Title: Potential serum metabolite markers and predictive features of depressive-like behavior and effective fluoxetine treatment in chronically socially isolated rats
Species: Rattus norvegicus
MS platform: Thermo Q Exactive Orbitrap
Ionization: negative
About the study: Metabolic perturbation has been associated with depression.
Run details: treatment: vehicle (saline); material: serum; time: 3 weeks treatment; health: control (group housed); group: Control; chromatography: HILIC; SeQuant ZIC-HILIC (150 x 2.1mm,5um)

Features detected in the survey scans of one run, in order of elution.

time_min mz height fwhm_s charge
6.33 738.5082 4.5e4 16 1
6.33 293.6298 3.9e4 10 -
6.33 348.1121 3.4e4 20 -
6.33 93.0101 3.3e4 26 -
6.33 229.0831 3.1e4 16 -
6.33 402.1040 2.5e4 13 -
6.33 173.0828 2.0e4 23 -
6.33 292.6037 1.8e4 13 -
6.33 297.0629 1.4e4 20 -
6.33 285.0825 1.2e4 56 -
6.39 482.1335 1.8e5 13 -
6.39 346.1077 1.1e5 13 -
6.39 130.0521 7.1e4 33 -
6.39 197.8086 6.4e4 20 -
6.39 199.8057 3.5e4 13 -
6.39 108.0228 3.0e4 13 -
6.39 286.6221 1.8e4 23 -
6.39 127.0162 1.5e4 33 -
6.39 84.9911 1.3e4 43 -
6.44 313.0929 3.1e5 16 1
6.44 379.0128 1.1e5 13 -
6.44 395.0804 8.2e4 13 -
6.44 312.0582 4.8e4 13 -
6.44 89.0344 4.3e4 56 -
6.44 135.0310 2.7e4 49 -
6.44 173.0464 1.5e4 33 -
6.44 297.0548 1.4e4 13 -
6.44 90.0195 1.2e4 49 -
6.50 212.0417 2.7e5 13 -
6.50 185.0229 1.6e5 13 -
6.50 247.0631 9.8e4 13 -
6.50 263.0578 5.5e4 10 -
6.50 187.0200 4.9e4 13 -
6.50 306.1016 4.7e4 23 -
6.50 442.1928 3.7e4 13 -
6.50 671.4664 3.0e4 23 -
6.55 236.0486 3.8e5 16 1
6.55 480.1145 3.5e5 10 -
6.55 581.1876 2.0e5 10 -
6.55 453.0957 2.0e5 13 -
6.55 710.2671 1.9e5 13 1
6.55 266.0671 1.7e5 20 -
6.55 255.9922 8.1e4 20 -
6.55 203.0680 7.3e4 16 -
6.55 74.0248 6.7e4 13 -
6.55 247.0281 6.4e4 20 -
6.55 230.0130 4.9e4 13 -
6.55 313.1141 4.6e4 10 -
6.55 321.1000 2.6e4 16 -
6.55 316.0493 2.5e4 20 -
6.55 295.0128 2.3e4 13 -
6.55 138.9718 1.3e4 46 -
6.61 512.2682 4.6e5 13 1
6.61 213.9764 4.1e5 13 -
6.61 433.1138 3.4e5 13 1
6.61 164.0588 3.3e5 13 -
6.61 92.0351 2.9e5 142 -
6.61 228.0102 2.8e5 16 -
6.61 246.0078 2.7e5 10 -
6.61 279.6142 2.5e5 16 2
6.61 126.9371 2.3e5 26 -
6.61 116.9299 2.1e5 23 -
6.61 310.0965 1.1e5 16 -
6.61 456.2086 1.0e5 16 -
6.61 280.6222 9.8e4 16 -
6.61 345.0398 9.7e4 13 -
6.61 356.0986 9.1e4 10 -
6.61 248.0802 8.6e4 20 2
6.61 278.6063 7.7e4 13 2
6.61 162.8950 6.7e4 30 -
6.61 129.0206 6.1e4 33 -
6.61 205.0359 5.9e4 16 -
6.61 173.9983 5.6e4 13 -
6.61 264.0547 4.9e4 16 -
6.61 136.9925 4.9e4 16 -
6.61 157.0155 4.8e4 20 -
6.61 380.1750 4.5e4 13 -
6.61 311.1687 4.2e4 16 -
6.61 326.9624 4.2e4 13 -
6.61 337.0388 4.0e4 13 -
6.61 164.8918 3.4e4 20 -
6.61 277.0539 3.0e4 13 -
6.61 133.9930 2.8e4 13 -
6.61 117.9300 2.7e4 13 -
6.61 216.0517 2.7e4 16 -
6.61 497.1670 2.7e4 16 -
6.61 139.0160 1.8e4 43 -
6.61 226.0654 1.7e4 43 -
6.61 281.1237 1.6e4 20 -
6.61 140.0001 1.6e4 56 -
6.61 297.1527 1.3e4 63 -
6.61 129.0400 1.2e4 113 -
6.61 136.0164 1.1e4 36 -
6.66 119.0362 5.2e5 46 -
6.66 112.9870 4.3e5 76 -
6.66 163.0622 4.2e5 16 1
6.66 221.9738 3.8e5 13 -
6.66 86.0001 3.5e5 73 -
6.66 215.0334 3.2e5 20 1
6.66 129.0570 2.4e5 23 -
6.66 222.0809 2.3e5 13 -
6.66 132.8690 2.3e5 36 -
6.66 376.6432 2.1e5 13 2
6.66 269.0877 2.1e5 16 -
6.66 118.9054 2.0e5 83 -
6.66 75.0089 2.0e5 79 -
6.66 301.0564 1.6e5 20 -
6.66 261.0786 1.4e5 16 -
6.66 164.0397 1.4e5 13 -
6.66 230.9971 1.4e5 13 -
6.66 181.9959 1.2e5 13 -
6.66 263.0229 1.0e5 10 -
6.66 425.1472 1.0e5 13 -
6.66 277.0735 9.3e4 20 -
6.66 300.0396 8.4e4 13 -
6.66 160.8979 8.2e4 20 -
6.66 265.1478 7.9e4 16 -
6.66 251.0773 7.3e4 13 -
6.66 221.0670 7.2e4 13 -
6.66 373.0348 6.8e4 13 -
6.66 160.0261 6.4e4 20 -
6.66 110.9771 5.8e4 16 -
6.66 318.0045 5.7e4 13 -
6.66 157.0124 5.5e4 20 -
6.66 324.9654 4.6e4 13 -
6.66 157.8730 4.6e4 20 -
6.66 218.0674 4.6e4 49 -
6.66 325.1842 4.5e4 16 -
6.66 260.0823 4.5e4 13 -
6.66 240.9792 4.1e4 23 -
6.66 361.1504 3.8e4 13 -
6.66 201.0234 3.5e4 13 -
6.66 159.0308 3.4e4 30 -
6.66 291.1083 3.3e4 23 -
6.66 754.2953 3.3e4 16 -
6.66 63.9925 3.2e4 33 -
6.66 102.9579 3.2e4 16 -
6.66 309.1739 2.9e4 20 -
6.66 191.0569 2.8e4 23 -
6.66 283.1034 2.7e4 20 -
6.66 92.9286 2.7e4 23 -
6.66 292.1037 2.5e4 16 -
6.66 276.0770 2.5e4 16 -
6.66 129.9769 2.3e4 20 -
6.66 177.0300 2.3e4 13 -
6.66 219.0514 2.2e4 20 -
6.66 238.9869 2.2e4 20 -
6.66 144.9605 2.1e4 26 -
6.66 137.9877 2.1e4 20 -
6.66 305.0684 2.0e4 13 -
6.66 168.0160 2.0e4 72 -
6.66 321.1189 1.9e4 30 -
6.66 62.9852 1.8e4 26 -
6.66 176.8442 1.7e4 16 -
6.66 241.0724 1.6e4 20 -
6.66 382.0363 1.4e4 30 -
6.66 145.0153 1.2e4 39 -
6.72 178.8813 1.2e5 16 -
6.72 808.5501 1.1e5 13 1
6.72 173.0939 1.1e5 13 -
6.72 155.8753 9.3e4 23 -
6.72 162.8401 8.8e4 16 -
6.72 168.0345 8.6e4 13 -
6.72 160.8430 8.6e4 16 -
6.72 792.5552 8.3e4 13 1
6.72 197.0132 7.7e4 20 -
6.72 790.5397 7.6e4 13 1
6.72 180.8797 5.0e4 16 -
6.72 140.0113 4.9e4 10 -
6.72 119.9482 4.5e4 10 -
6.72 281.0848 4.3e4 16 -
6.72 131.0838 3.9e4 10 -
6.72 788.5243 3.3e4 13 -
6.72 806.5343 3.2e4 10 -
6.72 89.0075 2.6e4 37 -
6.72 163.9093 2.5e4 80 -
6.72 243.0180 2.4e4 13 -
6.72 189.8589 2.4e4 20 -
6.72 280.0864 1.6e4 13 -
6.72 391.0882 1.6e4 37 -
6.72 89.0409 1.3e4 80 -
6.72 99.0461 1.1e4 106 -
6.72 146.9842 1.0e4 49 -
6.77 197.8086 1.8e5 10 -
6.77 195.8115 1.5e5 13 -
6.77 279.0945 7.1e4 13 -
6.77 187.8617 5.3e4 13 -
6.77 322.0938 4.3e4 26 -
6.77 780.5198 3.6e4 13 -
6.77 135.0310 3.6e4 30 -
6.77 164.8369 2.5e4 16 -
6.77 217.0530 1.9e4 13 -
6.77 96.9610 1.7e4 36 -
6.83 147.0311 5.7e5 23 -
6.83 774.5445 2.0e5 10 1
6.83 187.0427 1.6e5 17 1
6.83 326.0880 8.2e4 10 -
6.83 182.9975 7.5e4 13 -
6.83 804.5906 5.8e4 10 -
6.83 186.0463 4.7e4 13 -
